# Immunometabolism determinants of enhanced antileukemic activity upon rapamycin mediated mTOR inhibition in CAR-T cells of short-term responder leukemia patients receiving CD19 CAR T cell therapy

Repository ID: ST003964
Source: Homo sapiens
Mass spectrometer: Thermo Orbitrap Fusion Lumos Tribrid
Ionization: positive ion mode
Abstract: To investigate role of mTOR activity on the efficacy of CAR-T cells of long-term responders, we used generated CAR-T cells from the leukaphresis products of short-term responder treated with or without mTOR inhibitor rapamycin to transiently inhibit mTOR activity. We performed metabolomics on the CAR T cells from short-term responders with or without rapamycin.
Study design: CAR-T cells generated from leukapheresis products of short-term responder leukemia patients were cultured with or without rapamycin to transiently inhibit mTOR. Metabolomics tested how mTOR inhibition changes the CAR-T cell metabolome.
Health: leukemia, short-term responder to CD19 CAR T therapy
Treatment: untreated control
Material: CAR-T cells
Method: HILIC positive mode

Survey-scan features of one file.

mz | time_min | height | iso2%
144.9891 | 5.75 | 4.5e5 | -
691.5464 | 5.75 | 2.3e5 | -
210.1336 | 5.75 | 1.5e5 | -
222.1491 | 5.76 | 1.7e5 | -
629.1961 | 5.76 | 1.1e5 | -
860.5095 | 5.77 | 1.7e5 | -
230.1752 | 5.77 | 1.1e5 | -
790.5374 | 5.78 | 3.7e5 | -
127.0727 | 5.78 | 3.5e5 | -
730.5736 | 5.78 | 2.2e5 | -
610.1843 | 5.78 | 1.4e5 | -
380.2644 | 5.78 | 1.2e5 | -
728.5566 | 5.79 | 4.1e5 | -
445.1202 | 5.79 | 1.3e5 | -
168.1132 | 5.79 | 1.1e5 | -
81.3947 | 5.79 | 1.1e5 | -
97.0760 | 5.80 | 6.5e5 | -
727.5464 | 5.80 | 5.4e5 | -
730.5375 | 5.80 | 2.7e5 | -
792.5530 | 5.80 | 9.4e5 | -
193.1224 | 5.80 | 1.2e5 | -
100.0757 | 5.81 | 6.9e5 | -
722.5960 | 5.81 | 1.4e5 | -
585.5246 | 5.81 | 1.3e5 | -
270.2429 | 5.81 | 1.3e5 | -
726.5414 | 5.82 | 1.1e6 | -
81.0447 | 5.82 | 7.5e5 | -
169.9659 | 5.82 | 1.2e5 | -
111.0553 | 5.83 | 9.3e5 | -
128.1070 | 5.83 | 1.6e5 | -
179.1067 | 5.83 | 1.2e5 | -
675.5441 | 5.83 | 1.1e5 | -
140.0455 | 5.83 | 1.1e5 | -
121.9661 | 5.84 | 1.3e6 | -
748.5817 | 5.84 | 4.1e5 | -
195.1379 | 5.85 | 1.3e5 | -
110.0213 | 5.85 | 1.3e5 | -
304.3001 | 5.85 | 1.2e5 | -
97.0760 | 5.86 | 5.9e5 | -
101.1073 | 5.86 | 5.5e5 | -
628.5383 | 5.86 | 2.6e5 | -
373.0983 | 5.86 | 1.3e5 | -
205.1699 | 5.86 | 1.2e5 | -
720.5893 | 5.87 | 9.6e5 | -
81.0447 | 5.87 | 7.6e5 | -
100.0756 | 5.87 | 6.6e5 | -
798.5958 | 5.87 | 1.3e5 | -
512.4148 | 5.88 | 1.1e5 | -
123.9643 | 5.89 | 7.5e5 | -
144.9884 | 5.89 | 7.0e5 | -
146.9832 | 5.89 | 1.8e5 | -
767.5411 | 5.90 | 5.7e5 | -
796.5827 | 5.90 | 4.1e5 | -
111.0552 | 5.91 | 9.5e5 | -
136.0617 | 5.91 | 7.1e5 | -
97.0760 | 5.91 | 6.1e5 | -
627.5347 | 5.91 | 5.8e5 | -
736.5758 | 5.91 | 5.2e5 | -
625.5190 | 5.91 | 1.6e5 | -
218.2116 | 5.91 | 1.2e5 | -
293.1750 | 5.91 | 1.1e5 | -
706.5739 | 5.93 | 2.2e5 | -
248.0590 | 5.94 | 1.9e5 | -
181.0334 | 5.94 | 1.3e5 | -
794.5681 | 5.95 | 7.1e5 | -
79.0416 | 5.95 | 1.7e5 | -
150.1125 | 5.95 | 1.4e5 | -
312.3628 | 5.95 | 1.2e5 | -
198.1852 | 5.95 | 1.2e5 | -
766.5374 | 5.96 | 1.1e6 | -
111.0552 | 5.96 | 9.3e5 | -
75.0997 | 5.96 | 6.8e5 | -
101.1073 | 5.96 | 5.8e5 | -
164.0069 | 5.96 | 1.3e5 | -
121.9661 | 5.97 | 1.3e6 | -
702.5431 | 5.97 | 1.0e6 | -
731.5415 | 5.97 | 1.7e5 | -
318.1913 | 5.97 | 1.5e5 | -
81.0447 | 5.98 | 8.2e5 | -
764.5220 | 5.98 | 3.9e5 | -
795.5721 | 5.98 | 3.7e5 | -
737.5790 | 5.98 | 1.1e5 | -
154.0863 | 5.98 | 1.1e5 | -
754.5374 | 5.99 | 1.6e5 | -
90.0549 | 6.00 | 8.1e5 | -
178.2867 | 6.00 | 2.5e5 | -
704.5216 | 6.00 | 2.4e5 | -
701.5299 | 6.00 | 1.4e5 | -
334.1863 | 6.00 | 1.2e5 | -
141.0910 | 6.00 | 1.1e5 | -
97.0760 | 6.01 | 6.1e5 | -
231.1241 | 6.01 | 1.1e5 | -
230.1751 | 6.01 | 1.2e5 | -
720.5534 | 6.03 | 9.8e5 | -
81.0447 | 6.03 | 7.9e5 | -
99.0553 | 6.03 | 5.4e5 | -
102.1313 | 6.03 | 3.2e5 | -
700.5274 | 6.03 | 3.0e5 | -
561.5241 | 6.03 | 1.3e5 | -
233.9150 | 6.04 | 3.8e5 | -
90.0549 | 6.06 | 7.9e5 | -
668.4648 | 6.06 | 1.2e5 | -
121.9661 | 6.07 | 1.3e6 | -
721.5568 | 6.07 | 4.8e5 | -
144.9889 | 6.07 | 3.7e5 | -
144.9911 | 6.07 | 1.8e5 | -
203.2199 | 6.07 | 1.6e5 | -
111.0552 | 6.08 | 1.1e6 | -
139.1230 | 6.08 | 7.8e5 | -
144.9881 | 6.08 | 4.8e5 | -
681.4841 | 6.08 | 1.7e5 | -
432.2803 | 6.08 | 1.3e5 | -
154.0863 | 6.08 | 1.1e5 | -
210.1601 | 6.09 | 2.6e5 | -
496.4210 | 6.09 | 1.4e5 | -
336.2019 | 6.10 | 1.5e5 | -
340.3481 | 6.10 | 1.3e5 | -
299.0619 | 6.11 | 1.3e5 | -
740.5223 | 6.12 | 9.6e5 | -
148.1120 | 6.12 | 1.7e5 | -
599.5035 | 6.12 | 1.4e5 | -
169.9659 | 6.12 | 1.2e5 | -
100.0757 | 6.13 | 8.0e5 | -
772.5822 | 6.13 | 3.1e5 | -
116.1070 | 6.13 | 3.0e5 | -
197.1172 | 6.13 | 1.1e5 | -
183.1016 | 6.14 | 1.2e5 | -
246.2430 | 6.14 | 1.2e5 | -
708.5443 | 6.15 | 4.2e5 | -
123.0553 | 6.15 | 1.8e5 | -
610.1835 | 6.15 | 1.1e5 | -
136.0617 | 6.16 | 8.3e5 | -
253.1912 | 6.16 | 1.3e5 | -
688.5275 | 6.16 | 1.3e5 | -
99.0440 | 6.17 | 1.5e5 | -
172.1332 | 6.17 | 1.2e5 | -
144.9882 | 6.18 | 2.9e5 | -
376.2328 | 6.18 | 1.1e5 | -
75.0997 | 6.19 | 6.6e5 | -
212.9915 | 6.19 | 1.1e5 | -
770.5660 | 6.20 | 8.8e5 | -
274.9552 | 6.20 | 2.2e5 | -
258.2064 | 6.20 | 1.5e5 | -
100.0393 | 6.21 | 1.2e5 | -
211.1805 | 6.21 | 1.2e5 | -
98.0601 | 6.21 | 1.1e5 | -
693.5274 | 6.22 | 1.1e5 | -
776.2314 | 6.22 | 1.1e5 | -
75.0997 | 6.23 | 7.8e5 | -
193.1224 | 6.23 | 1.5e5 | -
94.0651 | 6.23 | 1.3e5 | -
774.5972 | 6.23 | 1.2e5 | -
408.2231 | 6.24 | 1.1e5 | -
674.5118 | 6.25 | 2.0e5 | -
397.9630 | 6.25 | 1.4e5 | -
356.0702 | 6.25 | 1.3e5 | -
181.0287 | 6.25 | 1.1e5 | -
111.0552 | 6.26 | 1.2e6 | -
97.0760 | 6.26 | 6.5e5 | -
210.0091 | 6.26 | 3.2e5 | -
87.0634 | 6.26 | 1.8e5 | -
629.5480 | 6.26 | 1.4e5 | -
429.0887 | 6.26 | 1.2e5 | -
139.1230 | 6.28 | 7.5e5 | -
90.0549 | 6.29 | 9.3e5 | -
120.0808 | 6.29 | 5.1e5 | -
692.5223 | 6.30 | 1.9e5 | -
107.0603 | 6.30 | 1.3e5 | -
103.9553 | 6.31 | 1.3e6 | -
144.9882 | 6.31 | 5.5e5 | -
185.9587 | 6.31 | 3.7e5 | -
146.9873 | 6.31 | 1.9e5 | -
665.5308 | 6.31 | 1.8e5 | -
144.9910 | 6.31 | 1.7e5 | -
394.3527 | 6.31 | 1.5e5 | -
254.0244 | 6.31 | 1.4e5 | -
165.0910 | 6.31 | 1.1e5 | -
268.9986 | 6.31 | 1.1e5 | -
144.9890 | 6.32 | 4.1e5 | -
118.0321 | 6.33 | 3.0e5 | -
664.5275 | 6.34 | 4.0e5 | -
702.2135 | 6.34 | 1.3e5 | -
90.0549 | 6.36 | 9.9e5 | -
648.4622 | 6.36 | 3.6e5 | -
605.5500 | 6.36 | 3.4e5 | -
120.0807 | 6.37 | 5.9e5 | -
665.4609 | 6.37 | 1.6e5 | -
96.0556 | 6.38 | 1.2e5 | -
601.5191 | 6.38 | 1.1e5 | -
742.5375 | 6.39 | 5.9e5 | -
72.0444 | 6.39 | 1.7e5 | -
111.0552 | 6.40 | 1.2e6 | -
678.5065 | 6.40 | 2.2e5 | -
337.1429 | 6.40 | 2.0e5 | -
155.1066 | 6.40 | 1.1e5 | -
603.5348 | 6.41 | 3.4e5 | -
100.0393 | 6.41 | 1.2e5 | -
264.1013 | 6.42 | 5.4e5 | -
324.2019 | 6.42 | 1.1e5 | -
100.0757 | 6.43 | 6.5e5 | -
